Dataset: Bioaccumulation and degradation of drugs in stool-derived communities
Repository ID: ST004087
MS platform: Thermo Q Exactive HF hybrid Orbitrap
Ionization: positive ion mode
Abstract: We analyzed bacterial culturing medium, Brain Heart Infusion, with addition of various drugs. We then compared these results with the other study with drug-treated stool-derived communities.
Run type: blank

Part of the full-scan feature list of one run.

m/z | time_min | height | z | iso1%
379.9165 | 2.57 | 7.0e4 | - | -
308.8902 | 2.57 | 5.2e4 | - | -
351.0994 | 2.57 | 4.9e4 | - | -
644.8311 | 2.57 | 4.8e4 | - | -
184.1808 | 2.57 | 4.3e4 | - | -
504.8670 | 2.57 | 4.0e4 | - | -
141.0034 | 2.57 | 3.4e4 | - | -
107.0705 | 2.58 | 8.0e5 | - | -
214.0801 | 2.58 | 2.7e5 | - | -
335.1254 | 2.58 | 1.5e5 | - | -
233.0784 | 2.58 | 1.3e5 | - | -
223.0965 | 2.58 | 6.2e4 | - | -
177.1486 | 2.58 | 5.3e4 | - | -
129.0524 | 2.58 | 4.3e4 | - | -
317.9027 | 2.58 | 3.8e4 | - | -
141.1023 | 2.58 | 3.7e4 | - | -
181.1224 | 2.58 | 3.5e4 | - | -
208.1543 | 2.58 | 3.3e4 | - | -
210.9778 | 2.58 | 2.4e5 | - | -
133.9825 | 2.58 | 2.3e5 | - | -
77.0395 | 2.58 | 1.4e5 | - | -
236.9070 | 2.58 | 1.3e5 | - | -
278.9654 | 2.58 | 1.1e5 | - | -
113.1076 | 2.58 | 1.0e5 | - | -
139.0866 | 2.58 | 6.9e4 | - | -
356.9083 | 2.58 | 6.5e4 | - | -
124.0970 | 2.58 | 4.2e4 | - | -
75.0034 | 2.58 | 3.6e4 | - | -
288.9208 | 2.59 | 1.4e5 | - | -
147.1207 | 2.59 | 9.0e4 | - | -
326.2538 | 2.59 | 5.7e4 | - | -
343.1542 | 2.59 | 4.8e4 | - | -
356.2795 | 2.59 | 4.6e4 | - | -
60.0813 | 2.59 | 4.6e4 | - | -
212.1490 | 2.59 | 4.1e4 | - | -
358.2014 | 2.59 | 3.4e4 | - | -
142.9908 | 2.59 | 3.3e4 | - | -
81.0452 | 2.59 | 3.3e4 | - | -
91.0546 | 2.60 | 2.0e5 | - | -
277.9101 | 2.60 | 1.9e5 | - | -
344.0347 | 2.60 | 4.8e4 | - | -
238.1648 | 2.60 | 4.4e4 | - | -
177.1121 | 2.60 | 3.8e4 | - | -
101.1157 | 2.60 | 3.8e4 | - | -
153.1022 | 2.60 | 3.7e4 | - | -
154.1225 | 2.60 | 3.6e4 | - | -
294.8656 | 2.60 | 7.5e4 | - | -
151.0502 | 2.60 | 6.7e4 | - | -
203.1260 | 2.60 | 6.5e4 | - | -
196.2219 | 2.60 | 5.9e4 | - | -
123.0918 | 2.60 | 4.0e4 | - | -
252.1887 | 2.60 | 3.4e4 | - | -
288.8786 | 2.60 | 3.4e4 | - | -
135.0805 | 2.60 | 3.3e4 | - | -
249.1347 | 2.60 | 3.0e4 | - | -
145.9855 | 2.60 | 2.6e4 | - | -
156.0930 | 2.61 | 5.3e5 | 1 | 13
214.1015 | 2.61 | 2.0e5 | - | -
218.9876 | 2.61 | 1.1e5 | - | -
187.1078 | 2.61 | 4.7e4 | - | -
197.1672 | 2.61 | 4.7e4 | - | -
181.1336 | 2.61 | 4.0e4 | - | -
261.1445 | 2.61 | 3.5e4 | - | -
242.2845 | 2.61 | 3.4e4 | - | -
87.0557 | 2.61 | 3.0e4 | - | -
107.0495 | 2.61 | 2.8e4 | - | -
198.1767 | 2.62 | 1.5e5 | - | -
196.1613 | 2.62 | 1.2e5 | - | -
216.1384 | 2.62 | 6.4e4 | - | -
73.0653 | 2.62 | 5.1e4 | - | -
140.9959 | 2.62 | 5.0e4 | - | -
151.1118 | 2.62 | 4.4e4 | - | -
680.4796 | 2.62 | 4.4e4 | - | -
213.1134 | 2.62 | 3.9e4 | - | -
305.8580 | 2.62 | 3.9e4 | - | -
236.9386 | 2.62 | 3.6e4 | - | -
222.1851 | 2.62 | 3.2e4 | - | -
202.1437 | 2.62 | 3.0e4 | - | -
380.1982 | 2.62 | 2.8e4 | - | -
183.1130 | 2.62 | 2.7e4 | - | -
223.1542 | 2.62 | 2.6e4 | - | -
234.9564 | 2.62 | 1.6e5 | - | -
355.8763 | 2.62 | 1.3e5 | - | -
368.8845 | 2.62 | 1.1e5 | - | -
565.5662 | 2.62 | 6.2e4 | - | -
132.0945 | 2.62 | 6.1e4 | - | -
242.8730 | 2.62 | 5.6e4 | - | -
220.8911 | 2.62 | 5.1e4 | - | -
127.0504 | 2.62 | 4.3e4 | - | -
197.1671 | 2.62 | 3.8e4 | - | -
559.5163 | 2.62 | 2.7e4 | - | -
261.9174 | 2.63 | 1.4e5 | - | -
139.9633 | 2.63 | 6.3e4 | - | -
163.1245 | 2.63 | 5.4e4 | - | -
314.8496 | 2.63 | 5.4e4 | - | -
193.9302 | 2.63 | 5.4e4 | - | -
134.1062 | 2.63 | 5.2e4 | - | -
196.1866 | 2.63 | 4.9e4 | - | -
212.1646 | 2.63 | 4.3e4 | - | -
210.1489 | 2.63 | 4.1e4 | - | -
